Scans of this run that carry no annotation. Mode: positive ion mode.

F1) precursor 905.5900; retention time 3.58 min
strong (>30%): 901.563 129.103 159.093 136.077 245.078 120.081 903.144 888.127 897.594 86.096 872.965 900.887 900.172 870.525 873.336 217.078 885.223 898.511 901.423 276.172 763.409 898.232 789.306 902.029 796.407 859.386 170.060 874.258 569.796 899.029 892.120

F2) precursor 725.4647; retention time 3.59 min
strong (>30%): 725.466
medium (5-30%): 159.089 86.096 683.871 682.811 120.081 692.680 136.076 468.251 129.100 531.305 681.459 561.792 552.754 243.144 642.341

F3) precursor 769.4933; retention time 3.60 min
strong (>30%): 769.490
medium (5-30%): 129.103 86.098 159.093 690.779 752.957 748.598 761.210 120.080 763.200 341.170 432.707 757.172 742.138 217.083 555.088 585.708 409.228 684.598 541.322 110.071 315.068 544.004 230.118 247.113 570.962 747.091
weak (<5%): 698.893 730.284 763.905

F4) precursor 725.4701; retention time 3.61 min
strong (>30%): 725.467
medium (5-30%): 692.339 130.068 120.082 455.278 294.121 670.305 596.796 640.987 663.864 677.722 209.104 260.063 169.058 512.317 211.120 435.246 464.218 103.060 132.982 136.079 425.899 450.255 621.300 87.054 596.279 655.363 581.873

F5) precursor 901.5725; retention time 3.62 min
strong (>30%): 901.569
medium (5-30%): 86.092 120.079 865.249 129.101 849.002 138.055 880.367 889.484 846.631 852.750 878.351 837.898 899.477 126.055 159.091 87.099 226.120 367.132 483.742 894.420 667.339 115.038 366.143 742.608 874.836 274.079

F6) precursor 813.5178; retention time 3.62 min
strong (>30%): 813.514 120.081
medium (5-30%): 129.102 801.576 790.778 805.524 741.906 155.121 811.103 803.065 811.486 806.423 721.466 739.101 809.643 732.399 549.185 811.746 86.098 136.079 187.129 226.120 756.485 683.868 159.113 197.130 797.247

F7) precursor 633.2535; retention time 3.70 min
strong (>30%): 299.139
medium (5-30%): 429.169 284.113 299.103 427.145 287.897 205.969 300.131 519.548 162.092 399.171 287.139 369.139 429.437 205.097 211.085 318.119 460.417 521.299 541.794 389.184 438.266 574.171 398.166 241.105 269.106 103.074 256.114 177.114 205.160 271.096 351.128 419.290 89.061 350.990 591.027

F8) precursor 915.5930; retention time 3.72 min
strong (>30%): 915.582
medium (5-30%): 86.096 136.078 416.218 249.131 838.829 913.952 788.744 743.302 891.883 909.058 911.974 905.031 699.409 844.579 120.080 867.849 416.160 897.785 84.046 788.190 377.190 694.385

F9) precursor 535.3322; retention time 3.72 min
strong (>30%): 535.327
medium (5-30%): 103.077 415.111 532.815 146.090 303.042 494.788 446.221 469.165 513.062 161.117 277.996 269.167 292.833 395.269 133.087 271.176 87.070 409.058 495.291 172.942 340.012 359.252 516.877 359.305 378.841 392.850 254.893 322.857 450.755
weak (<5%): 300.930 160.953 324.267

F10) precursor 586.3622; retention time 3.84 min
strong (>30%): 586.358 584.267 583.250
medium (5-30%): 487.166 203.167 343.124 503.175 85.063 386.199 506.189 193.046 565.811 583.829 523.223 177.106 267.117 134.096 216.115 315.132 419.450 89.060 365.127 147.103 565.176 235.089 498.194 297.128 361.175 568.224 263.184 377.217 452.267 261.103 377.098 438.898 298.121

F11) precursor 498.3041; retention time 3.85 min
strong (>30%): 498.310
medium (5-30%): 415.147 133.091 241.978 198.141 181.113 427.462 257.135 472.871 147.097 495.291 372.349 402.251 169.116 340.276 448.470 491.239 352.941 412.985 348.800 392.019 477.697 279.182 393.006

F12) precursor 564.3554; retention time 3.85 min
strong (>30%): 564.351
medium (5-30%): 101.058 89.059 172.944 456.348 147.102 348.861 496.505 199.141 428.268 474.071 561.362 117.932 500.872 252.899 515.903 516.165 205.145 301.962 407.740 375.114 489.704 324.154 502.199 329.076 476.682 562.283 397.722 487.392
weak (<5%): 561.839

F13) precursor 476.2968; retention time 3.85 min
strong (>30%): 476.297
medium (5-30%): 450.194 450.222 89.061 217.122 133.085 213.165 87.035 189.144 380.376 413.789 351.257 435.996 436.913 374.147 371.049 423.226 206.152 353.954 411.289 147.100 253.125 273.934 437.193 413.853 395.693
weak (<5%): 460.186

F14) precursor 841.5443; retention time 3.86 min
strong (>30%): 841.547
medium (5-30%): 725.032 744.953 839.518 215.143 838.754 617.322 834.552 838.655 138.063 199.075 773.991 544.301 528.251 739.928 788.167 484.239 582.281 282.143 640.669 747.174 622.362 159.095 624.045 641.351 169.073 808.670 558.344 837.471 161.135 189.088 541.367 690.816

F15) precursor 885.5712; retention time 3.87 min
strong (>30%): 885.576
medium (5-30%): 217.083 850.494 845.845 850.783 882.176 847.770 877.280 883.312 879.464 861.031 880.233 811.465 138.056 883.899 292.105 825.432 870.257 753.376 627.079 231.095 842.837 873.054 640.755 880.053 312.156 719.400 760.904 854.630 120.080

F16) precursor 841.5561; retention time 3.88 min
strong (>30%): 129.102 725.924 826.415 822.724 759.168 548.289
medium (5-30%): 686.948 741.978 191.083 434.949 768.502 778.404 120.078 159.096 562.508 725.208 284.156 565.288 173.131 531.531 769.912 383.196 673.619 429.264 671.324 748.389 816.884 329.213 836.546 503.744 820.903 837.502

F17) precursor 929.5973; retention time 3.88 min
strong (>30%): 929.601
medium (5-30%): 906.618 890.101 910.918 916.794 923.071 921.918 918.084 120.081 809.395 579.973 792.961 727.914 749.453 811.706 311.176 293.116 795.812 129.097 139.088 155.083 608.561 630.539 262.116 330.812 312.136 446.223 120.066 371.225 663.278 738.380 770.040 171.074 187.071 880.244 614.155

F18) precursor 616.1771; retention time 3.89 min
strong (>30%): 616.177
medium (5-30%): 557.165 614.188 480.210 498.147
weak (<5%): 536.228 299.143 248.919 351.959 551.275 599.241 497.153 466.899 269.940 401.829 143.085 614.337 509.133 565.050 353.964 246.919 334.142 271.136 450.955 108.877 248.982 286.131 488.327 419.211 592.759 582.207 413.973 414.230 549.204 578.234 540.015

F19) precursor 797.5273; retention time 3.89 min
strong (>30%): 797.525
medium (5-30%): 779.031 777.070 139.086 579.974 636.896 192.113 634.106 400.202 103.060 230.149 576.327 441.727 186.137 144.066 455.273 189.102 285.123 422.704 550.282 670.971 638.706 785.326 619.333 626.843 773.079

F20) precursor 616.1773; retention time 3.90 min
strong (>30%): 616.179
medium (5-30%): 557.161 614.182 498.151 558.166
weak (<5%): 555.163 499.148 297.124 103.078 559.170 496.147 244.985 590.451 497.141 557.248 283.105 469.976 512.160 316.946 475.212 191.132 503.498 384.329 478.004 557.085 560.164 584.288 335.034 359.092 570.583 114.063 180.871 539.997 572.007 125.155 368.664

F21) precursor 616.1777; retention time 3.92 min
strong (>30%): 616.178
medium (5-30%): 557.164 558.170
weak (<5%): 614.181 498.152 497.147 496.161 499.158 497.114 540.006 556.167 560.305 613.407 533.026 577.469 555.160 266.854 501.961 569.825 557.551 536.961 555.862 235.155 496.539

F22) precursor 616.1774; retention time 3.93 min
strong (>30%): 616.178
medium (5-30%): 557.164 614.183 498.151
weak (<5%): 558.166 499.156 559.165 497.143 555.163 485.139 556.137 484.137 572.155 496.172 152.108 520.656 185.116 574.990

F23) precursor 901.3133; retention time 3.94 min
strong (>30%): 616.179 617.177
medium (5-30%): 879.057 875.502 745.396 899.573 899.801 837.365 899.170 869.782 855.731 861.488 845.109 761.424 637.805 901.313 160.108 895.124 724.358 614.174 899.527 554.309 796.440 823.872 231.073 799.632 815.577 192.088 280.164 533.297 886.031 669.397 822.368 887.714 176.109 587.733

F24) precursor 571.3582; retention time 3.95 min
strong (>30%): 571.361
medium (5-30%): 133.084 89.063 566.292 521.049 157.085 530.167 191.118 500.371 177.115 176.125 511.895 160.113 249.171 281.224 85.063 293.197 377.307 512.438 546.747 535.711 498.706 494.257 539.847 307.215 349.312 429.705 435.746 103.074 373.158
weak (<5%): 358.788 438.069 466.713

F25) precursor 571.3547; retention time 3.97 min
strong (>30%): 571.351
medium (5-30%): 103.077 449.277 546.995 568.354 82.948 307.199 499.782 332.986 385.863 509.961 541.643 175.137 192.135 552.739 191.131 456.899
weak (<5%): 382.900 504.876 217.117 429.120 507.712 287.137 355.155 367.765 437.837 400.273 416.707 531.108 526.668

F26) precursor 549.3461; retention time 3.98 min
strong (>30%): 549.345
medium (5-30%): 529.199 147.100 547.368 87.079 263.187 146.941 177.117 211.145 280.175 491.676 172.077 385.211 538.083
weak (<5%): 454.297 103.075 325.130 421.965 447.205 483.170 546.825 348.001 402.175 320.085 523.023 276.089 530.138 237.108 323.997 314.099 363.060 539.190 257.091 455.290 462.074 547.212

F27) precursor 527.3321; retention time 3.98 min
strong (>30%): 527.334
medium (5-30%): 89.061 103.076 147.099 503.276 524.832 328.904 479.527 105.080 405.251 117.097 129.085 385.266 492.085 334.947 361.743 131.084 432.326 452.886 148.084 429.272 477.267 325.115 415.154 133.085 395.149 444.191 478.154 511.369 348.297
weak (<5%): 468.695 145.123 463.290

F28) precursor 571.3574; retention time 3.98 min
strong (>30%): 571.359
medium (5-30%): 89.059 103.074 133.088 391.762 179.102 395.189 147.097 384.241 285.210 568.843 88.085 416.721 447.828 526.013 488.233 227.019 453.257 342.291 235.099 543.442
weak (<5%): 365.039 535.332 378.206 565.657 265.197 426.785 182.962 560.377 509.671 352.170 352.759 546.323 338.702 463.056 568.630

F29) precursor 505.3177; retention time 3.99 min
strong (>30%): 505.319
medium (5-30%): 446.767 483.746 415.826 502.817 434.036 451.246 258.865 440.098 216.131 469.113 346.786 458.975 422.006 422.847 307.004 333.284 354.247 414.765 503.355 133.081 101.096 324.862 411.735 434.806 469.312 487.362
weak (<5%): 391.228 435.964 334.958 489.305

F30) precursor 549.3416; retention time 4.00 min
strong (>30%): 549.346
medium (5-30%): 335.226 271.175 422.272 274.124 427.790 546.837 301.804 177.114 257.092 402.100 408.048 134.094 206.141 249.168 436.140 161.117 187.118 256.216 487.652 87.079 158.989 117.093 256.090 341.120 377.040 309.100 488.785 508.125 403.189 411.999 529.219

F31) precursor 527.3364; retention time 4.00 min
strong (>30%): 527.332
medium (5-30%): 525.305 524.828 184.122 189.108 175.996 116.085 177.117 199.076 294.200 477.887 478.862 131.108 118.001 524.326 525.230 184.877 147.107 443.320 215.109 396.103 453.748 228.931 413.171
weak (<5%): 83.084 175.093 489.752 165.101 353.190 444.921 142.860 440.794 424.709 523.859 419.028 478.976

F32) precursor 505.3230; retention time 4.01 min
strong (>30%): 505.318
medium (5-30%): 147.104 501.196 191.135 214.014 103.074 470.543 407.724 219.155 84.045 209.128 379.923 443.079 184.885 316.903 285.184 369.249 427.962 444.276 380.125 462.845 408.807 484.917 117.051 463.212
weak (<5%): 383.835 480.010 484.313

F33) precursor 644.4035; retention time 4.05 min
strong (>30%): 644.406
medium (5-30%): 580.231 248.156 326.209 622.347 215.085 269.159 132.965 187.069 538.867 622.592 464.245 177.116 409.360 587.177 379.042 625.352 315.126 575.558 410.809 576.599 588.909
weak (<5%): 133.087 189.158 608.392 627.003 383.102 435.343 141.019 641.926 143.105 514.464 221.147 624.262 368.236 619.835

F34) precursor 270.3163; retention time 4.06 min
strong (>30%): 270.319
medium (5-30%): 186.225 85.099 83.012 264.706
weak (<5%): 141.954 247.948

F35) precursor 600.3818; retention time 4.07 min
strong (>30%): 600.373
medium (5-30%): 352.244 199.136 163.001 103.074 477.356 134.091 117.094 257.034 258.095 578.244 598.872 349.056 598.339 452.964 259.779 360.145 314.786 554.371 361.754 375.153 237.075 595.198 148.103 543.009 159.121 264.174 576.263 393.886 480.969
weak (<5%): 558.006 575.904 522.713

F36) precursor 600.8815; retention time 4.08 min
strong (>30%): 600.879
medium (5-30%): 598.021 277.217 516.758 192.131 267.171 392.143 473.280 145.001 597.900 93.071 545.370 418.374 89.053 576.329 579.354 599.353 388.692 164.908 296.178 254.968 103.073 389.776 491.041 107.070 200.957 477.808 213.144 245.151 430.066 441.419 547.486 515.248 147.089 519.185 558.689

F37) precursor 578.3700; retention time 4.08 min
strong (>30%): 578.364
medium (5-30%): 493.229 201.143 575.337 255.898 168.145 360.240 189.111 222.050 255.228 161.109 171.150 133.076 157.094 333.205 195.019 249.144 406.199 575.913 462.248 555.682 195.099 441.863 507.229 147.098 177.110 319.886 518.804 533.326 251.120 561.753 569.669 463.273 303.170
weak (<5%): 434.219 576.150

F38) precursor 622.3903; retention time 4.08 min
strong (>30%): 622.386
medium (5-30%): 540.023 477.988 331.958 133.087 558.012 620.177 101.061 395.964 284.110 416.981 276.192 541.004 209.116 219.134 458.907 268.914 290.931 311.957 131.086 187.950 249.168 292.918 595.140 243.942 287.944 309.954 456.467 206.971 393.954 477.300 488.233 604.376 290.008 349.970 413.974

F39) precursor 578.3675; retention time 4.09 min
strong (>30%): 578.364
medium (5-30%): 575.364 138.140 380.800 205.154 175.130 233.909 299.777 198.134 235.148 424.875 328.892 552.991 570.887 103.075 133.095 491.279 517.123 129.097 138.091 565.000 174.127 327.898 452.217 117.091 147.106 254.962 434.279
weak (<5%): 259.101 277.213 99.046 464.189 535.865 513.000 535.132 454.015

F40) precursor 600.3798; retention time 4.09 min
strong (>30%): 600.376
medium (5-30%): 89.061 561.313 486.746 143.106 598.290 598.684 501.315 525.625 129.096 455.736 101.057 297.121 133.082 144.019 464.299 517.188
weak (<5%): 504.968 520.658 312.132 133.988 285.864 412.789 278.865 363.102 177.115 466.815 490.709 395.154 545.676 471.055 103.077 117.094 416.131 572.791 409.064

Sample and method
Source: Homo sapiens
Instrument: maXis
Preparation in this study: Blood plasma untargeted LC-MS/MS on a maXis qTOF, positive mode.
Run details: clinical group: before antibiotics; material: blood plasma; time: 000 min after dosing; treatment: probe drugs (omeprazole, dextromethorphan, caffeine, midazolam); method: LC-MS/MS positive mode maXis
Data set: INN - Drug Metabolism Blood
MassIVE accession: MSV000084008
